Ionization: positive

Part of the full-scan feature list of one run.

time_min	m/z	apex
47.78	266.232	2.4e4
47.78	715.510	1.8e4
47.78	378.019	1.6e4
47.78	310.310	1.6e4
47.78	376.022	1.3e4
47.78	643.586	1.3e4
47.78	1124.539	1.0e4
47.78	554.186	6.4e3
47.81	309.997	2.8e4
47.81	634.453	1.3e4
47.83	726.345	3.5e4
47.83	727.378	1.3e4
47.83	561.852	7.5e3
47.86	327.271	3.0e4
47.89	1139.728	8.2e3
47.92	310.310	1.5e4
47.92	562.362	7.9e3
47.95	1127.690	1.2e4
47.98	1125.723	1.5e4
48.01	345.282	1.6e4
48.01	377.047	1.1e4
48.01	1140.568	1.0e4
48.01	237.187	5.5e3
48.04	382.029	3.2e4
48.04	266.232	2.3e4
48.04	760.593	1.9e4
48.04	379.045	1.6e4
48.04	716.553	1.5e4
48.04	223.578	1.0e4
48.07	308.000	3.6e4
48.07	1142.660	1.4e4
48.07	117.589	1.4e4
48.10	818.914	1.4e4
48.10	981.976	9.1e3
48.12	235.165	2.2e4
48.12	1125.758	9.4e3
48.12	381.026	6.3e3
48.18	188.019	2.6e4
48.21	327.271	3.5e4
48.21	609.314	6.5e3
48.24	309.997	2.7e4
48.27	308.000	3.2e4
48.27	311.994	1.2e4
48.27	1102.637	9.1e3
48.30	1139.583	1.4e4
48.30	378.018	1.2e4
48.30	761.597	1.0e4
48.33	1124.721	3.4e4
48.33	188.019	2.7e4
48.33	556.172	2.0e4
48.33	1118.764	1.4e4
48.33	810.955	9.9e3
48.33	850.252	9.8e3
48.33	562.363	8.9e3
48.36	309.997	3.1e4
48.36	716.552	3.0e4
48.36	1104.705	1.3e4
48.36	540.927	8.7e3
48.36	307.994	5.3e3
48.39	537.149	1.6e4
48.39	717.601	1.1e4
48.42	308.000	3.9e4
48.42	235.165	2.0e4
48.42	266.232	1.8e4
48.42	117.589	1.5e4
48.42	376.021	1.3e4
48.42	1060.681	1.1e4
48.42	519.139	9.8e3
48.44	382.029	3.3e4
48.44	327.271	2.9e4
48.44	189.018	1.6e4
48.44	559.364	9.2e3
48.47	188.021	2.3e4
48.47	717.555	1.7e4
48.47	716.509	1.3e4
48.47	981.472	1.0e4
48.50	811.402	2.1e4
48.50	117.589	1.7e4
48.50	628.172	5.3e3
48.53	562.344	1.7e4
48.53	1101.616	1.5e4
48.53	630.191	1.4e4
48.53	592.406	1.1e4
48.56	327.271	2.6e4
48.56	1139.572	1.6e4
48.56	358.285	1.6e4
48.56	1133.742	1.1e4
48.56	236.177	1.0e4
48.59	382.029	3.1e4
48.59	235.165	2.9e4
48.59	358.278	1.2e4
48.59	818.914	1.1e4
48.59	1121.638	1.1e4
48.59	1121.731	8.0e3
48.59	381.027	7.9e3
48.62	1432.125	3.3e4
48.62	363.189	6.8e3
48.64	1325.844	2.6e4
48.64	540.604	1.6e4
48.64	1119.651	1.4e4
48.67	555.175	2.6e4
48.67	561.818	1.7e4
48.67	358.293	5.7e3
48.70	1433.129	2.4e4
48.70	1168.195	1.2e4
48.73	1324.840	3.4e4
48.73	188.018	3.0e4
48.73	716.597	2.1e4
48.73	556.173	2.0e4
48.73	1101.633	1.6e4
48.73	363.181	1.5e4
48.73	358.275	1.3e4
48.73	1326.846	1.2e4
48.73	304.628	5.8e3
48.76	308.000	3.3e4
48.76	541.281	2.8e4
48.76	188.017	2.3e4
48.76	1102.618	1.1e4
48.76	728.334	8.8e3
48.76	1120.651	7.9e3
48.78	1142.660	1.5e4
48.78	612.289	1.0e4
48.78	1014.496	8.7e3
48.81	266.232	2.3e4
48.81	223.582	8.9e3
48.84	738.549	2.8e4
48.84	189.015	1.7e4
48.87	235.165	2.8e4
48.87	223.577	1.3e4
48.87	304.646	1.2e4
48.87	381.027	8.7e3
48.87	728.323	7.0e3
48.90	117.590	1.5e4
48.90	1140.578	1.2e4
48.90	628.172	9.9e3
48.90	1044.658	9.5e3
48.90	703.213	9.0e3
48.93	1119.767	8.5e3
48.93	377.050	5.4e3
48.96	716.553	2.0e4
48.96	981.976	1.4e4
48.96	810.954	6.4e3
48.99	376.022	1.7e4
49.01	327.271	3.0e4
49.01	363.181	1.4e4
49.01	378.048	1.1e4
49.04	189.018	1.4e4
49.04	1102.636	1.1e4
49.04	1119.650	1.1e4
49.04	1083.618	1.0e4
49.04	304.646	8.4e3
49.07	1121.732	1.4e4
49.07	376.051	1.0e4
49.10	188.017	2.6e4
49.10	188.017	1.8e4
49.13	1125.723	1.5e4
49.13	117.589	1.3e4
49.13	379.045	1.1e4
49.16	235.165	2.9e4
49.16	540.603	1.2e4
49.19	726.344	3.7e4
49.19	189.018	1.8e4
49.19	363.187	8.5e3
49.22	732.546	2.3e4
49.22	188.020	2.0e4
49.22	266.232	1.8e4
49.22	345.282	1.8e4
49.22	223.580	1.2e4
49.22	405.210	7.3e3
49.22	642.211	7.2e3
49.24	818.413	1.8e4
49.24	249.206	1.3e4
49.24	611.263	6.0e3
49.27	309.997	2.7e4
49.27	405.196	7.6e3
49.30	726.408	7.1e3
49.33	188.019	3.0e4
49.33	376.022	2.1e4
49.33	378.018	1.8e4
49.33	1124.539	1.6e4
49.33	1139.581	1.2e4
49.33	117.591	9.7e3
49.33	1126.729	8.9e3
49.33	327.264	6.3e3
49.36	308.000	3.6e4
49.36	189.017	1.6e4
49.36	1118.763	1.3e4
49.36	1123.792	1.2e4
49.36	235.186	1.0e4
49.36	851.250	9.1e3
49.39	327.271	2.8e4
49.39	266.232	1.9e4
49.39	551.853	1.7e4
49.39	742.354	1.2e4
49.39	1123.824	7.0e3
49.39	363.188	6.3e3
49.42	688.520	2.0e4
49.42	810.454	9.3e3
49.42	307.993	7.2e3
49.42	810.342	6.3e3
